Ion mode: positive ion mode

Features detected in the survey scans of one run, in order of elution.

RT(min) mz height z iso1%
4.14 711.409 1.5e4 - -
4.14 875.506 1.4e4 - -
4.14 702.607 1.3e4 - -
4.14 596.190 4.5e4 2 39
4.14 710.630 4.0e4 - -
4.14 882.534 3.8e4 2 64
4.14 893.790 3.6e4 - -
4.14 881.294 3.5e4 2 76
4.14 599.031 3.3e4 - -
4.14 710.432 3.3e4 - -
4.14 892.553 3.1e4 - -
4.14 598.196 3.1e4 2 94
4.14 598.047 3.0e4 2 52
4.14 710.830 3.0e4 - -
4.14 593.375 2.9e4 2 109
4.14 595.693 2.6e4 3 134
4.14 591.043 2.4e4 1 56
4.14 883.775 2.2e4 - -
4.14 605.201 2.2e4 - -
4.14 881.049 2.1e4 - -
4.14 590.546 1.9e4 - -
4.14 711.034 1.7e4 - -
4.14 713.804 1.7e4 - -
4.14 593.188 1.5e4 - -
4.14 722.413 1.4e4 - -
4.14 711.808 1.4e4 - -
4.14 722.613 1.2e4 - -
4.15 717.652 4.3e4 - -
4.15 602.373 4.2e4 3 150
4.15 892.300 3.8e4 - -
4.15 602.866 3.7e4 3 98
4.15 893.541 3.3e4 - -
4.15 904.553 3.3e4 2 59
4.15 600.716 3.2e4 - -
4.15 718.242 3.2e4 - -
4.15 718.841 3.0e4 - -
4.15 603.047 2.9e4 - -
4.15 719.638 2.8e4 - -
4.15 717.849 2.7e4 - -
4.15 603.358 2.7e4 - -
4.15 726.656 2.1e4 - -
4.15 605.372 2.1e4 - -
4.15 592.361 1.9e4 3 104
4.15 592.189 1.7e4 2 112
4.15 892.048 1.6e4 - -
4.15 897.263 1.4e4 - -
4.15 597.032 1.4e4 - -
4.15 723.441 1.2e4 - -
4.15 133.085 8.8e3 - -
4.15 595.044 4.6e4 2 91
4.15 727.448 4.6e4 1 57
4.15 726.456 4.3e4 - -
4.15 726.258 4.0e4 - -
4.15 610.699 3.9e4 1 42
4.15 606.206 3.9e4 - -
4.15 735.260 3.5e4 - -
4.15 903.560 3.4e4 - -
4.15 727.046 3.4e4 1 55
4.15 613.707 3.0e4 - -
4.15 728.241 2.9e4 - -
4.15 613.055 2.6e4 2 104
4.15 727.649 2.2e4 - -
4.15 606.549 2.2e4 - -
4.15 604.193 2.1e4 - -
4.15 726.058 2.1e4 - -
4.15 717.246 2.0e4 - -
4.15 600.045 1.8e4 - -
4.15 905.787 1.6e4 - -
4.15 906.035 1.6e4 - -
4.15 612.557 1.6e4 - -
4.15 612.195 1.5e4 - -
4.15 728.640 1.5e4 - -
4.15 530.909 1.5e4 - -
4.15 903.056 1.5e4 - -
4.15 731.419 1.4e4 - -
4.15 604.344 1.4e4 2 95
4.15 731.218 1.1e4 - -
4.15 621.353 1.1e4 - -
4.15 729.220 9.6e3 - -
4.16 736.052 4.3e4 - -
4.16 736.255 4.3e4 - -
4.16 608.055 3.4e4 3 147
4.16 617.555 3.4e4 - -
4.16 735.060 3.3e4 - -
4.16 903.307 3.1e4 2 68
4.16 618.201 2.9e4 - -
4.16 735.854 2.9e4 1 54
4.16 914.317 2.9e4 2 68
4.16 914.566 2.8e4 - -
4.16 737.046 2.8e4 - -
4.16 737.245 2.8e4 - -
4.16 736.450 2.7e4 1 57
4.16 615.891 2.7e4 - -
4.16 915.555 2.6e4 2 73
4.16 925.321 2.5e4 2 64
4.16 620.217 2.5e4 - -
4.16 607.033 2.1e4 - -
4.16 531.612 1.7e4 - -
4.16 531.757 1.6e4 - -
4.16 914.063 1.6e4 - -
4.16 627.213 1.4e4 - -
4.16 928.046 1.4e4 - -
4.16 614.198 1.4e4 - -
4.16 531.054 1.4e4 - -
4.16 745.459 1.3e4 - -
4.16 916.542 1.3e4 - -
4.16 627.858 1.2e4 - -
4.16 622.895 4.6e4 3 74
4.16 631.389 3.6e4 3 100
4.16 745.057 3.4e4 1 69
4.16 624.382 3.2e4 3 161
4.16 743.861 3.0e4 - -
4.16 624.879 2.8e4 3 81
4.16 744.067 2.8e4 - -
4.16 752.874 2.8e4 - -
4.16 744.656 2.4e4 - -
4.16 925.569 2.4e4 - -
4.16 622.727 2.3e4 - -
4.16 926.561 2.3e4 - -
4.16 936.325 2.3e4 2 69
4.16 745.850 2.3e4 - -
4.16 620.879 2.2e4 3 73
4.16 537.902 2.1e4 - -
4.16 634.719 2.1e4 - -
4.16 621.707 2.0e4 - -
4.16 538.606 1.7e4 - -
4.16 926.316 1.7e4 2 148
4.16 625.375 1.7e4 3 101
4.16 537.195 1.7e4 - -
4.16 538.045 1.6e4 - -
4.16 537.761 1.5e4 - -
4.16 746.251 1.4e4 - -
4.16 534.757 1.4e4 - -
4.16 619.703 1.3e4 - -
4.16 538.328 1.3e4 - -
4.16 749.025 1.2e4 - -
4.16 532.321 1.2e4 - -
4.16 634.215 1.2e4 - -
4.16 749.233 1.0e4 - -
4.16 619.058 1.0e4 - -
4.16 936.077 9.8e3 - -
4.17 631.888 4.0e4 3 73
4.17 630.892 3.9e4 3 178
4.17 753.662 3.3e4 - -
4.17 753.863 2.9e4 - -
4.17 752.672 2.7e4 - -
4.17 632.710 2.7e4 1 51
4.17 627.566 2.5e4 - -
4.17 753.460 2.5e4 - -
4.17 628.216 2.5e4 1 56
4.17 630.071 2.4e4 3 152
4.17 620.708 2.3e4 2 71
4.17 543.480 2.2e4 - -
4.17 936.580 2.2e4 - -
4.17 762.471 2.1e4 - -
4.17 550.627 2.0e4 - -
4.17 754.651 2.0e4 - -
4.17 753.070 2.0e4 - -
4.17 635.717 2.0e4 2 48
4.17 543.630 1.9e4 - -
4.17 544.900 1.9e4 - -
4.17 642.227 1.8e4 - -
4.17 938.067 1.6e4 - -
4.17 762.871 1.5e4 - -
4.17 761.873 1.5e4 - -
4.17 628.051 1.4e4 3 96
4.17 544.479 1.4e4 - -
4.17 543.338 1.3e4 - -
4.17 755.056 1.3e4 - -
4.17 938.804 1.3e4 - -
4.17 541.762 1.3e4 - -
4.17 540.915 1.3e4 - -
4.17 939.056 1.1e4 - -
4.17 618.702 1.1e4 - -
4.17 541.192 9.4e3 - -
4.17 637.570 4.4e4 2 53
4.17 639.224 4.1e4 - -
4.17 638.230 4.0e4 3 129
4.17 639.391 3.1e4 - -
4.17 762.665 2.8e4 1 59
4.17 549.919 2.7e4 - -
4.17 549.773 2.5e4 - -
4.17 761.476 2.4e4 - -
4.17 640.218 2.3e4 1 46
4.17 771.471 2.2e4 1 64
4.17 639.555 2.1e4 - -
4.17 947.586 2.1e4 - -
4.17 646.229 2.0e4 - -
4.17 544.192 1.9e4 - -
4.17 549.630 1.9e4 - -
4.17 637.922 1.9e4 - -
4.17 948.820 1.9e4 - -
4.17 947.334 1.8e4 2 78
4.17 557.623 1.7e4 - -
4.17 634.887 1.7e4 2 107
4.17 550.066 1.6e4 - -
4.17 635.073 1.6e4 - -
4.17 763.464 1.6e4 - -
4.17 553.772 1.6e4 - -
4.17 637.402 1.5e4 3 182
4.17 635.208 1.5e4 1 61
4.17 949.075 1.5e4 - -
4.17 549.069 1.4e4 - -
4.17 763.862 1.1e4 - -
4.17 648.723 1.1e4 2 95
4.17 639.887 9.0e3 - -
4.18 645.074 4.2e4 2 70
4.18 645.900 3.9e4 2 49
4.18 646.560 3.7e4 1 36
4.18 646.727 3.3e4 - -
4.18 556.772 2.8e4 - -
4.18 644.907 2.6e4 3 101
4.18 771.272 2.4e4 1 61
4.18 653.730 2.3e4 3 106
4.18 556.627 2.1e4 - -
4.18 556.203 2.1e4 - -
4.18 642.073 1.9e4 - -
4.18 959.577 1.8e4 2 68
4.18 562.636 1.7e4 - -
4.18 647.220 1.7e4 3 78
4.18 958.594 1.7e4 - -
4.18 652.077 1.7e4 3 168
4.18 771.671 1.6e4 - -
4.18 958.341 1.6e4 - -
4.18 780.479 1.6e4 - -
4.18 563.765 1.6e4 - -
4.18 555.923 1.6e4 - -
4.18 959.828 1.6e4 - -
4.18 642.718 1.6e4 3 100
4.18 779.282 1.5e4 - -
4.18 639.720 1.5e4 - -
4.18 970.844 1.5e4 - -
4.18 771.073 1.5e4 - -
4.18 551.194 1.4e4 - -
4.18 563.913 1.4e4 - -
4.18 556.347 1.3e4 - -
4.18 642.893 1.3e4 3 85
4.18 644.733 1.3e4 - -
4.18 643.721 1.2e4 - -
4.18 553.071 1.1e4 - -
4.18 781.269 1.1e4 - -
4.18 561.649 1.1e4 - -
4.18 649.873 1.0e4 - -
4.18 960.818 9.5e3 - -
4.18 657.227 9.3e3 - -
4.18 650.078 8.6e3 - -
4.18 563.485 8.3e3 - -
4.18 653.070 3.9e4 3 65
4.18 652.243 2.9e4 3 95
4.18 653.903 2.7e4 3 71
4.18 646.074 2.6e4 - -
4.18 569.493 2.3e4 - -
4.18 563.202 2.3e4 - -
4.18 563.060 2.3e4 - -
4.18 652.903 2.2e4 3 179
4.18 562.493 2.2e4 - -
4.18 562.355 2.1e4 - -
4.18 779.085 1.9e4 - -
4.18 780.278 1.9e4 - -
4.18 653.580 1.8e4 - -
4.18 568.928 1.8e4 - -
4.18 770.279 1.7e4 - -
4.18 780.079 1.7e4 - -
4.18 970.586 1.7e4 - -
4.18 561.785 1.5e4 - -
4.18 788.883 1.5e4 - -
4.18 562.920 1.5e4 - -
4.18 969.346 1.4e4 2 86
4.18 560.776 1.4e4 - -
4.18 570.060 1.4e4 - -
4.18 650.225 1.4e4 - -
4.18 568.080 1.3e4 - -
4.18 969.600 1.3e4 - -
4.18 779.879 1.3e4 - -
4.18 560.059 1.3e4 - -
4.18 980.605 1.3e4 - -
4.18 562.774 1.2e4 - -
4.18 980.349 1.1e4 2 86
4.18 560.619 1.1e4 - -
4.18 561.931 1.1e4 - -
4.18 657.376 1.0e4 - -
4.18 790.073 9.3e3 - -
4.19 660.411 3.0e4 3 79
4.19 568.781 2.6e4 1 46
4.19 661.235 2.3e4 3 61
4.19 568.638 2.3e4 - -
4.19 659.749 2.1e4 3 69
4.19 569.349 2.0e4 - -
4.19 668.743 2.0e4 - -
4.19 575.217 1.8e4 - -
4.19 789.087 1.7e4 - -
4.19 569.632 1.6e4 - -
4.19 572.636 1.5e4 - -
4.19 568.499 1.4e4 - -
4.19 569.210 1.4e4 - -
4.19 797.690 1.4e4 - -
4.19 657.732 1.3e4 - -
4.19 576.345 1.3e4 - -
4.19 796.903 1.3e4 - -
4.19 571.934 1.2e4 - -
4.19 787.886 1.2e4 - -
4.19 789.286 1.2e4 - -
4.19 656.737 1.2e4 - -
4.19 657.082 1.1e4 - -
4.19 981.594 1.1e4 - -
4.19 564.621 1.1e4 - -
4.19 798.091 1.1e4 - -
4.19 568.228 1.1e4 - -
4.19 788.297 1.1e4 - -
4.19 574.235 1.1e4 - -
4.19 992.608 1.0e4 - -
4.19 662.231 1.0e4 - -
4.19 664.087 1.0e4 - -
4.19 789.872 1.0e4 - -
4.19 564.055 8.9e3 - -
4.19 664.731 8.5e3 - -
4.19 667.749 3.0e4 - -
4.19 575.082 2.5e4 - -
4.19 667.915 2.5e4 2 41
4.19 574.935 2.4e4 1 59
4.19 575.782 2.3e4 - -
4.19 659.584 2.3e4 3 60
4.19 575.635 2.1e4 - -
4.19 581.219 1.9e4 - -
4.19 667.091 1.8e4 - -
4.19 581.361 1.7e4 - -
4.19 668.087 1.7e4 - -
4.19 574.786 1.6e4 - -
4.19 567.932 1.6e4 - -
4.19 581.786 1.5e4 - -
4.19 581.085 1.5e4 - -
4.19 668.241 1.3e4 3 130
4.19 674.424 1.3e4 2 99
4.19 666.918 1.2e4 3 104
4.19 796.697 1.2e4 - -
4.19 578.926 1.2e4 - -
4.19 578.782 1.1e4 - -
4.19 580.655 1.1e4 - -
4.19 992.849 1.0e4 - -
4.19 991.358 9.3e3 - -
4.19 797.101 8.7e3 - -
4.19 798.884 8.7e3 - -
4.19 574.084 8.7e3 - -
4.19 669.570 7.4e3 - -
4.20 675.248 1.9e4 2 54
4.20 675.090 1.9e4 2 49
4.20 587.652 1.8e4 - -
4.20 582.072 1.6e4 - -
4.20 587.509 1.6e4 - -
4.20 682.424 1.5e4 3 77
4.20 674.254 1.4e4 3 95
4.20 582.634 1.4e4 - -
4.20 588.217 1.4e4 - -
4.20 581.504 1.3e4 - -
4.20 806.693 1.2e4 - -
4.20 588.503 1.1e4 - -
4.20 681.761 1.1e4 3 67
4.20 588.791 1.1e4 - -
4.20 682.257 1.1e4 3 158
4.20 587.943 9.5e3 - -
4.20 814.506 9.3e3 - -
4.20 588.074 9.0e3 - -
4.20 806.893 8.4e3 - -
4.20 580.939 7.8e3 - -
4.20 589.068 7.4e3 - -
4.20 815.697 7.1e3 - -
4.20 674.757 7.0e3 - -
4.20 824.307 7.0e3 - -
4.20 805.909 6.9e3 - -
4.20 236.999 5.6e3 - -
4.20 593.946 1.9e4 1 48
4.20 594.651 1.8e4 - -
4.20 587.796 1.7e4 - -
4.20 588.363 1.6e4 - -
4.20 594.513 1.5e4 - -
4.20 600.096 1.4e4 - -
4.20 689.103 1.4e4 2 69
4.20 594.795 1.3e4 - -
4.20 689.925 1.3e4 - -
4.20 683.247 1.2e4 - -
4.20 586.943 1.2e4 - -
4.20 594.096 1.2e4 1 47
4.20 586.798 1.2e4 - -
4.20 593.096 1.1e4 - -
4.20 681.598 1.1e4 2 66
4.20 593.242 1.1e4 - -
4.20 690.100 1.1e4 - -
4.20 697.092 1.0e4 3 95
4.20 683.415 9.8e3 - -
4.20 600.658 9.5e3 - -
4.20 600.370 9.0e3 - -
4.20 587.092 8.8e3 - -
4.20 815.301 8.8e3 - -
4.20 590.796 8.1e3 - -
4.20 689.267 7.4e3 3 128
4.20 594.225 7.1e3 - -
4.20 824.105 5.7e3 - -
4.20 823.313 5.7e3 - -
4.20 832.905 5.3e3 - -
4.21 593.797 1.7e4 - -
